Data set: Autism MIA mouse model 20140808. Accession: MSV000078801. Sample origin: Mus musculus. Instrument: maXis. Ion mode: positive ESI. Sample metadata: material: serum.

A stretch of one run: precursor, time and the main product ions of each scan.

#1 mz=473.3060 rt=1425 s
133.084	35
147.095	35
154.901	32
187.116	51
189.042	41
192.086	38
202.115	39
205.140	42
216.108	58
234.298	36
263.895	48
266.128	48
267.158	43
280.153	38
283.893	35
293.927	35
297.182	51
322.882	36
325.808	45
335.228	36
342.803	41
346.151	33
351.357	47
360.895	38
363.962	38
383.979	32
392.256	47
397.091	38
397.880	37
438.861	44
448.250	38
470.262	40
470.755	100
471.194	46
471.349	37
471.794	33

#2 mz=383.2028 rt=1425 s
115.006	36
155.059	31
181.012	27
194.061	29
213.108	47
218.870	46
223.071	34
233.071	36
245.100	26
278.856	34
284.889	30
288.157	38
290.891	27
291.040	34
295.125	25
296.939	48
298.122	38
308.972	35
311.957	44
312.895	32
315.846	38
321.979	48
323.072	33
323.097	31
337.983	34
339.212	41
344.879	30
345.241	26
352.950	45
360.929	30
371.243	35
371.857	48
377.066	34
381.163	39
381.695	36
383.199	100

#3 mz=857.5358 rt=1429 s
161.139	19
200.144	28
261.070	25
349.299	17
422.921	10
500.255	26
525.758	5
636.911	35
704.067	33
707.860	22
789.714	22
796.367	15
796.501	6
808.353	25
855.510	21
857.543	100

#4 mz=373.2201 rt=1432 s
159.029	37
161.054	22
185.085	28
191.125	25
198.962	28
221.929	38
225.874	26
235.111	20
244.882	27
253.039	31
256.875	26
262.998	26
267.916	33
276.898	27
287.142	25
289.063	23
290.902	32
292.896	26
298.893	40
299.893	33
315.158	28
316.943	21
318.034	37
318.882	27
324.098	33
326.911	31
332.167	24
336.883	21
339.136	19
339.857	22
346.854	21
346.880	25
354.890	49
356.873	20
370.711	19
373.216	100

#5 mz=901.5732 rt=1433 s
255.150	18
258.154	15
293.039	3
366.143	24
565.860	3
582.398	35
586.816	19
628.653	27
680.701	11
720.818	3
748.949	33
782.985	14
791.767	32
802.732	9
810.225	25
815.753	19
824.734	10
835.717	13
847.144	23
882.845	13
886.388	11
895.808	9
899.484	8
901.586	100

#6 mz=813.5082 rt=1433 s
338.923	24
499.397	6
563.035	33
572.845	47
588.011	6
606.065	46
640.706	30
642.736	21
642.958	18
652.258	39
656.450	28
725.175	42
729.986	37
752.016	38
755.499	18
809.801	12
811.545	18
811.675	48
813.514	100

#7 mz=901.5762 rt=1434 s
293.124	15
414.276	15
592.722	24
629.745	9
645.244	21
651.735	14
709.200	24
713.889	22
715.175	15
728.703	9
739.732	13
766.662	14
798.748	12
800.964	14
802.653	12
803.746	18
810.706	12
899.490	15
901.564	100
901.584	66

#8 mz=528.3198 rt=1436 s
96.080	18
117.048	17
124.998	23
133.082	24
151.820	23
191.123	14
200.094	16
235.157	25
261.919	24
335.156	26
340.888	15
348.174	17
350.869	14
354.663	23
357.857	15
361.039	16
381.314	21
388.916	21
423.723	22
428.818	23
430.871	15
431.953	16
458.837	26
473.312	23
478.426	15
478.996	20
504.243	21
504.274	15
504.757	17
506.751	21
508.342	17
525.325	15
525.806	26
526.287	24
526.353	17
528.319	100

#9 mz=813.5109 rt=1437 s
161.081	28
172.114	34
263.075	21
285.155	21
342.314	17
588.783	27
627.542	19
627.582	19
646.198	26
661.866	32
670.560	13
717.394	13
726.621	33
729.143	15
729.948	22
734.802	17
735.827	18
737.262	13
744.743	28
753.669	31
777.463	34
782.728	20
811.392	22
811.482	28
813.511	100
813.518	93

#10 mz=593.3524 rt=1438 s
113.917	58
166.097	59
252.262	37
275.328	31
278.943	35
290.210	29
291.125	31
337.165	35
337.216	48
339.890	34
387.255	26
450.872	46
451.683	41
452.842	34
502.820	45
505.302	43
509.167	31
509.934	35
511.296	44
517.221	38
521.331	41
531.761	35
533.170	40
536.347	60
555.361	29
557.786	27
563.332	57
563.866	38
573.849	40
578.244	40
587.047	37
590.144	30
590.835	39
591.178	40
593.350	100

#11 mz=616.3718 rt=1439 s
161.079	28
163.147	30
177.111	25
189.044	25
228.148	40
237.067	25
271.177	19
271.990	30
305.202	22
317.712	19
345.892	19
371.040	25
397.285	21
417.471	38
428.332	38
489.950	28
522.797	43
528.314	27
545.327	33
545.434	35
550.023	37
550.662	22
558.308	25
568.787	21
575.756	23
580.312	38
583.266	19
583.732	19
585.391	23
591.260	31
592.290	38
592.789	46
600.760	26
613.332	47
614.406	38
616.374	100

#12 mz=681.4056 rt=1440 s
103.037	58
171.124	95
225.020	86
241.082	64
274.162	80
283.053	69
331.181	58
333.175	88
342.145	54
424.845	64
432.792	97
440.808	64
441.259	100
449.801	95
454.121	86
474.796	76
490.804	92
506.926	58
521.766	69
523.771	75
526.788	59
539.317	56
547.828	69
569.299	64
586.435	61
586.748	98
587.114	95
605.727	61
614.253	56
621.786	69
623.379	83
624.387	59
642.902	92
645.880	90
652.400	68
652.908	98

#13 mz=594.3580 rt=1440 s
134.086	19
169.090	30
175.111	22
238.081	24
336.843	17
343.043	18
364.151	16
406.193	28
411.242	19
428.163	25
430.334	20
435.203	22
460.819	18
478.247	24
486.159	25
490.862	21
498.828	23
498.859	17
498.908	24
507.777	23
517.506	19
519.294	17
520.804	23
521.330	22
521.376	17
532.880	20
550.788	16
553.853	18
554.841	24
557.110	19
563.337	40
564.848	17
569.988	18
590.908	16
592.339	22
594.351	100

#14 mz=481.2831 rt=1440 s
64.972	71
99.945	56
100.991	61
133.079	59
177.140	61
189.042	71
207.047	62
237.137	61
243.866	71
246.053	79
246.131	71
253.169	88
261.835	89
290.952	85
309.853	58
336.384	58
343.857	58
365.051	64
394.836	67
410.259	77
422.913	68
423.735	61
423.919	65
432.850	56
434.237	62
434.954	82
443.338	100
451.223	55
454.256	62
457.823	86
462.280	67
466.845	58
473.800	98
479.304	64
479.753	71
481.283	59

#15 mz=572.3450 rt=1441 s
151.008	21
171.072	21
177.106	17
202.121	29
232.130	25
246.156	33
283.160	18
291.142	18
310.911	17
350.861	24
351.126	19
385.031	24
390.855	19
395.215	21
454.905	19
461.823	21
468.810	18
494.551	24
494.874	25
506.832	22
510.779	21
514.339	20
516.787	25
525.502	19
527.852	22
528.300	21
530.446	20
531.445	22
537.494	28
541.337	27
542.336	21
555.881	20
569.802	21
569.996	21
570.331	21
572.348	100

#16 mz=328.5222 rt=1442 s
126.911	64
142.019	69
165.009	40
166.943	85
183.904	80
184.115	55
202.084	89
203.066	55
214.169	67
217.086	51
225.005	82
226.104	53
228.896	62
239.886	49
242.916	93
243.121	95
249.120	69
252.954	69
264.917	75
265.305	75
269.924	84
272.009	73
283.093	62
285.057	100
285.124	71
286.954	85
293.018	80
293.045	71
298.936	60
302.132	25
303.131	56
304.917	95
305.928	67
308.972	38
309.881	76
313.251	42

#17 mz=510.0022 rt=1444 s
99.058	40
109.078	40
111.076	61
177.111	31
184.074	33
193.071	34
220.946	25
231.775	53
265.156	53
271.157	30
275.183	41
297.182	23
317.134	23
360.261	29
392.849	38
406.770	35
409.373	26
418.992	30
423.072	53
429.683	22
430.235	39
431.349	31
435.460	34
465.956	29
476.275	42
477.291	31
481.785	38
485.256	25
487.849	28
492.837	32
494.963	25
506.270	34
506.809	100
507.312	64
507.812	44

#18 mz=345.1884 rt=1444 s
91.078	34
185.867	27
189.778	28
201.034	39
208.948	53
223.062	43
233.067	38
241.080	41
243.912	35
245.069	44
246.110	51
259.094	29
265.088	46
270.902	55
278.123	50
280.886	39
284.939	36
286.933	42
291.030	47
299.110	28
299.142	34
299.906	42
302.989	54
317.126	34
318.148	39
322.972	31
324.166	28
325.087	39
326.160	37
326.909	51
327.112	30
329.017	45
334.937	41
343.171	40
343.197	52
345.186	100

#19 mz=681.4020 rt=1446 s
117.086	21
147.102	15
182.115	19
185.076	19
297.679	26
300.937	16
363.207	16
369.353	19
373.246	16
389.206	16
431.230	14
449.737	18
455.278	16
460.337	23
495.241	16
508.799	20
515.133	27
532.802	20
534.162	25
542.017	18
550.764	17
556.754	24
570.790	25
593.743	15
597.052	15
609.364	17
620.869	15
624.377	24
644.733	21
645.395	22
648.708	19
649.914	16
651.387	21
659.892	21
667.751	16
681.407	100

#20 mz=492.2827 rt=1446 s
133.090	44
136.924	32
145.009	36
151.088	43
159.026	45
173.109	51
187.111	38
202.104	44
202.124	37
231.055	31
231.104	40
232.093	35
264.823	44
281.109	38
284.128	38
291.118	40
292.106	38
298.221	37
305.111	38
351.883	43
380.903	45
402.343	39
413.224	45
414.871	31
419.797	51
426.432	50
427.760	37
428.023	31
435.128	32
467.825	44
470.261	100
470.764	38
472.269	40
476.800	39
492.279	55

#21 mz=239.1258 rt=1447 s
101.962	24
117.990	43
120.985	35
134.939	32
134.971	31
138.974	25
138.993	11
140.912	23
156.937	5
157.004	27
163.066	40
164.078	35
168.966	42
175.883	16
180.942	29
181.092	27
182.911	22
191.942	44
196.978	24
198.953	23
204.161	9
214.946	37
221.127	18
230.026	44
236.956	30
237.067	31
239.125	100

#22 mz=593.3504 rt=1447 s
117.056	32
132.974	30
206.112	34
207.081	39
232.102	28
237.067	23
253.061	34
283.083	29
319.180	21
320.187	23
321.223	25
342.833	30
402.151	15
409.872	25
433.843	32
478.273	30
481.047	15
499.392	19
506.294	21
508.731	26
518.882	15
521.203	15
521.380	19
535.325	14
539.862	22
550.830	17
556.308	25
558.308	18
563.335	21
563.861	14
571.836	28
572.292	30
574.344	18
590.352	17
593.345	100

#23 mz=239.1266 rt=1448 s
93.025	25
110.976	22
119.016	22
122.110	22
133.102	20
136.973	16
138.967	27
138.988	19
144.096	22
145.078	24
148.970	21
152.952	23
154.980	22
155.912	28
156.889	18
160.988	17
167.118	15
168.019	33
169.080	22
171.012	22
172.955	26
174.898	24
179.024	20
181.049	22
184.912	21
198.934	18
200.933	24
204.935	18
209.941	18
214.981	16
217.086	19
223.089	16
224.192	20
236.954	18
237.090	16
239.127	100

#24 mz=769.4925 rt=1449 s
165.963	12
184.077	13
204.170	9
333.197	15
371.056	10
377.113	11
455.168	9
457.262	10
467.060	9
526.766	11
536.495	7
537.199	8
537.329	8
549.179	9
558.736	10
562.766	7
568.361	8
570.206	9
570.705	15
579.531	9
581.309	7
612.894	10
624.875	11
638.714	10
680.805	12
685.638	11
687.926	9
689.183	12
692.816	16
706.814	7
717.863	10
723.222	10
744.911	8
745.226	9
767.495	10
769.495	100

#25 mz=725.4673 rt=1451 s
147.102	12
161.119	19
184.096	19
255.090	15
258.116	16
261.105	16
273.132	18
276.141	12
289.141	17
367.220	23
369.155	15
437.267	21
451.997	13
456.213	12
460.308	14
477.787	12
489.810	12
499.282	16
508.037	16
515.274	19
527.191	15
528.191	14
529.796	14
594.544	16
606.330	18
659.234	13
659.383	14
662.731	12
668.117	14
683.303	14
688.119	15
722.399	16
722.597	11
723.417	12
723.495	13
725.457	100

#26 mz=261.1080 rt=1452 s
95.089	25
121.101	28
125.009	21
139.000	48
139.117	26
142.947	31
152.007	26
157.131	37
170.960	28
176.915	21
180.921	27
180.980	23
185.042	27
190.952	26
202.962	25
203.112	31
207.906	28
215.921	27
216.947	66
221.015	25
222.916	27
223.092	27
226.936	36
229.035	25
234.951	28
235.941	23
236.970	33
238.972	28
241.091	29
241.113	26
243.166	47
244.937	33
252.948	34
254.938	27
259.088	23
261.108	100

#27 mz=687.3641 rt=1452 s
67.089	9
151.045	11
191.114	11
198.967	9
221.130	9
231.168	10
255.088	30
256.098	10
265.960	10
273.102	28
279.183	9
285.101	10
291.115	30
291.170	11
292.120	16
293.126	9
361.081	12
396.953	9
431.375	13
453.007	17
453.232	9
471.013	8
471.229	100
472.236	42
473.228	9
475.221	10
476.228	9
489.036	9
489.232	10
489.282	10
549.142	10
565.284	9
589.990	10
591.174	20
596.591	12
637.951	11

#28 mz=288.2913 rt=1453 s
106.084	10
114.953	9
136.011	8
149.057	11
152.878	7
179.959	11
181.049	11
185.047	10
185.087	9
192.144	8
193.016	7
198.964	8
208.070	9
209.104	10
218.112	9
219.079	8
220.114	9
224.079	14
229.053	9
237.094	8
238.990	10
240.923	7
243.754	12
246.088	10
247.062	8
253.248	7
255.096	16
262.949	8
264.257	12
269.056	7
270.987	14
271.908	7
273.107	19
277.100	9
286.254	7
288.289	100

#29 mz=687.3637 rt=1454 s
61.058	8
109.132	11
147.107	13
166.176	7
190.107	10
205.810	9
227.149	8
235.142	8
238.969	9
255.089	48
256.103	10
273.104	58
274.100	8
275.127	10
291.110	37
384.279	8
388.210	11
411.258	8
435.002	8
439.128	8
471.223	100
472.229	32
473.221	12
476.223	9
477.048	10
501.870	9
511.790	8
515.969	8
527.163	8
551.185	8
551.918	9
555.141	9
560.730	11
591.169	11
591.217	11
609.870	9

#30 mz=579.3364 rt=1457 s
103.044	34
109.858	36
117.050	30
144.074	41
155.067	31
166.099	35
220.149	45
221.062	34
233.067	30
255.089	28
275.150	42
291.119	34
354.214	30
367.380	29
395.065	29
410.863	46
416.116	33
419.078	27
442.505	33
444.998	45
456.527	36
484.438	41
485.515	36
486.808	42
490.721	42
505.932	33
510.577	43
517.461	33
534.990	32
558.313	38
562.021	29
569.352	27
576.314	30
576.372	28
577.355	78
579.330	100

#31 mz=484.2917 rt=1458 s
187.084	40
197.025	28
223.100	34
242.117	47
253.058	38
260.903	29
271.157	48
273.125	39
303.114	35
307.893	44
311.185	29
312.105	38
322.882	32
365.165	40
368.876	30
387.975	30
389.214	46
391.477	38
396.865	30
410.831	40
411.065	45
417.020	29
420.006	52
426.227	38
459.322	39
461.110	30
463.229	35
463.237	30
464.352	28
464.882	30
480.027	45
481.811	30
481.962	89
482.270	70
482.671	36
484.291	100

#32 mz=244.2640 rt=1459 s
89.905	21
97.079	16
97.102	22
123.116	18
124.111	21
136.980	14
150.976	20
152.954	18
155.039	16
156.969	16
158.052	19
163.142	21
163.903	17
174.044	23
187.903	26
191.139	19
192.974	15
194.037	22
197.914	23
198.051	15
208.164	15
209.164	14
213.985	22
218.985	29
219.050	19
220.979	18
222.030	18
226.178	38
227.164	13
229.059	21
230.933	24
230.995	16
233.031	15
239.107	19
242.198	20
244.264	100

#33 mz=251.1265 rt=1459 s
130.087	15
132.058	29
137.156	7
141.094	31
162.932	23
166.992	15
172.962	26
180.948	19
184.982	22
187.157	26
190.933	21
194.910	34
195.911	19
197.911	21
198.930	37
205.927	26
206.944	29
209.941	16
215.918	17
216.936	25
217.919	20
222.145	17
227.951	34
230.050	25
230.932	28
234.951	74
235.121	27
248.936	30
251.128	100

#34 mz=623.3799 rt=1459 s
133.084	25
152.080	27
161.137	39
199.136	24
220.099	25
290.183	26
314.840	20
332.870	26
347.202	30
395.227	21
423.011	20
435.340	23
480.276	25
482.470	35
483.747	28
483.777	26
485.068	41
487.230	23
492.299	31
513.281	29
518.185	23
518.610	25
520.319	28
524.136	28
525.320	20
538.809	20
541.878	24
544.868	23
571.185	25
581.112	21
581.304	21
589.332	31
598.419	28
598.930	23
621.384	77
623.379	100

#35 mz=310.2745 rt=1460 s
112.983	34
139.115	37
139.145	38
149.059	44
170.975	41
173.903	33
186.921	26
188.078	24
190.856	31
193.077	36
199.051	29
207.130	32
222.869	23
230.935	30
234.021	43
241.108	27
245.097	28
246.900	50
252.925	47
253.900	31
254.890	25
258.896	33
260.916	49
261.912	29
271.062	26
271.950	26
273.112	31
276.931	42
277.901	42
281.987	55
289.076	27
293.148	23
294.920	39
296.898	46
299.046	35
310.275	100

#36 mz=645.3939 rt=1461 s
116.084	21
118.091	22
133.107	22
145.090	21
151.020	17
158.095	26
159.096	13
203.083	15
226.122	14
266.174	14
271.180	19
317.099	13
333.222	20
337.241	20
351.242	15
417.463	22
453.312	21
461.298	14
472.996	14
529.782	17
531.381	25
545.012	20
559.305	17
568.830	19
570.999	21
571.299	17
574.850	16
585.343	18
595.349	16
608.947	14
612.284	21
621.321	17
621.375	15
642.368	16
643.456	15
645.394	100

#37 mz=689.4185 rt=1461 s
133.088	34
160.046	25
171.022	35
175.872	5
190.123	40
201.003	19
217.118	34
249.170	43
315.147	9
316.112	28
323.887	16
391.862	16
432.217	22
460.235	28
497.093	28
500.887	40
501.225	24
505.946	14
519.145	43
523.258	31
558.698	21
571.532	9
579.101	22
602.980	28
610.327	28
612.318	34
620.365	39
631.358	33
665.129	28
669.305	33
676.785	27
677.752	17
686.406	28
686.953	25
687.439	33
689.414	100

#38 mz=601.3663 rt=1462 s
140.167	26
163.005	32
170.046	23
177.102	30
242.164	34
273.178	24
321.109	24
348.378	36
407.725	23
427.892	33
461.131	30
478.525	31
488.029	28
504.484	27
514.542	35
527.889	21
535.261	29
541.591	23
554.228	26
558.280	22
559.323	22
565.302	26
565.803	30
570.557	40
570.852	23
571.108	23
571.826	24
579.742	24
585.665	24
585.708	21
590.202	21
590.898	26
599.353	25
601.360	100

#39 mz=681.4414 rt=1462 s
171.105	9
176.104	9
187.111	14
279.172	8
319.938	16
338.210	7
343.186	11
397.329	8
399.285	8
400.243	7
418.931	11
447.114	9
487.809	9
528.830	11
555.263	11
562.200	9
580.867	13
585.309	8
586.286	8
603.297	11
604.431	10
607.098	11
608.373	8
613.223	10
620.741	8
626.028	9
633.383	11
637.217	7
645.400	10
645.880	8
646.390	7
651.451	12
658.305	9
669.376	9
679.392	9
681.438	100

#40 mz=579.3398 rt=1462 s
117.091	56
147.104	79
184.066	56
206.189	53
207.096	58
293.144	60
323.193	48
331.210	55
339.853	89
399.242	75
403.069	53
418.309	60
454.066	74
457.806	48
458.117	56
461.314	64
470.266	53
477.282	51
479.344	53
483.029	47
488.174	60
514.782	56
519.276	63
523.039	71
526.752	62
529.297	78
533.863	67
534.971	53
546.302	70
555.797	70
560.834	56
570.538	79
571.023	66
576.672	64
577.274	64
577.360	100
